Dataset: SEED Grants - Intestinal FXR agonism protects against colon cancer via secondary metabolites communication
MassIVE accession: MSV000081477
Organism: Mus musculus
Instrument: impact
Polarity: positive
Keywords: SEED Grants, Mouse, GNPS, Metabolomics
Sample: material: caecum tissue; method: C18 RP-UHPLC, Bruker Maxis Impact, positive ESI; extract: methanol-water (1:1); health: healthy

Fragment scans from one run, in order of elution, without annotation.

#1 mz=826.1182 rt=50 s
LARGE [> 20 %]: [188.0705 622.0281]
SMALL [≤ 20 %]: [189.0741 205.0966 623.0304]

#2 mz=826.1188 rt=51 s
LARGE [> 20 %]: [188.0707 622.0283]
SMALL [≤ 20 %]: [205.0968 623.0323]

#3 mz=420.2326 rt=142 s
LARGE [> 20 %]: [207.1131 225.1213 243.1353]
SMALL [≤ 20 %]: [108.0437 116.0347 144.0663 159.1258 162.0857 188.0712 208.1136 221.1323 226.1217 239.1373 322.0531]

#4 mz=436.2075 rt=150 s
LARGE [> 20 %]: [162.0924]
SMALL [≤ 20 %]: [112.1096 136.0754 137.0781 145.0636 163.0982 200.0780 204.1363 232.1294 275.1737 276.1742 308.1334 323.1174 372.1023]

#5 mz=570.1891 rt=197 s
LARGE [> 20 %]: [110.0791 113.0746 114.0556 116.0704 127.0316 186.1050 213.1227 230.0953 232.0950 241.1160 290.1292 311.1477 342.1062 496.1658]

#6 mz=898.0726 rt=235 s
LARGE [> 20 %]: [277.0474]
SMALL [≤ 20 %]: [87.1056 130.0697 151.0423 158.0875 278.0504 293.1080 315.0799 484.0230 493.1506 614.2696 627.3300 643.5228 882.7695]

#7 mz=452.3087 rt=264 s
LARGE [> 20 %]: [110.0728 156.0767 406.3050 452.3124]
SMALL [≤ 20 %]: [119.0890 139.0491 183.1154 208.0445 211.1457 285.9853 301.0424 368.9531 407.3075 435.2917]

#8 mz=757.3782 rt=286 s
LARGE [> 20 %]: [268.1324 269.1355 280.1346 301.1545 343.1624 344.1719 395.2374 593.3271]
SMALL [≤ 20 %]: [260.1042 270.1531 302.1580 303.1679 570.2896 591.3152]

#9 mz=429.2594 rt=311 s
LARGE [> 20 %]: [148.1212 159.1169 161.1345 225.1639 226.1646 241.1933 355.2670 356.2692 357.2595 373.2666 374.2797 429.2606]
SMALL [≤ 20 %]: [199.1521 255.2148]

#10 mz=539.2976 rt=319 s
LARGE [> 20 %]: [539.2986]
SMALL [≤ 20 %]: [108.0853 147.1158 173.1315 175.1508 187.1483 189.1650 190.1734 203.1391 233.1555 287.0710 325.2581 409.1566 423.3348]

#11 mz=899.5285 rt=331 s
LARGE [> 20 %]: [409.1608 410.1646]
SMALL [≤ 20 %]: [120.0805 136.0777 240.1310 326.1546 413.2673 415.2843 511.3330 513.3522 514.3453 555.2104 745.3428 801.4364]

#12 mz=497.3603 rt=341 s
LARGE [> 20 %]: [497.3616]
SMALL [≤ 20 %]: [121.0701 145.1022 147.1174 157.1072 199.1466 203.1808 209.0769 215.1752 249.1939 434.2979 460.0818 483.3378 495.3027]
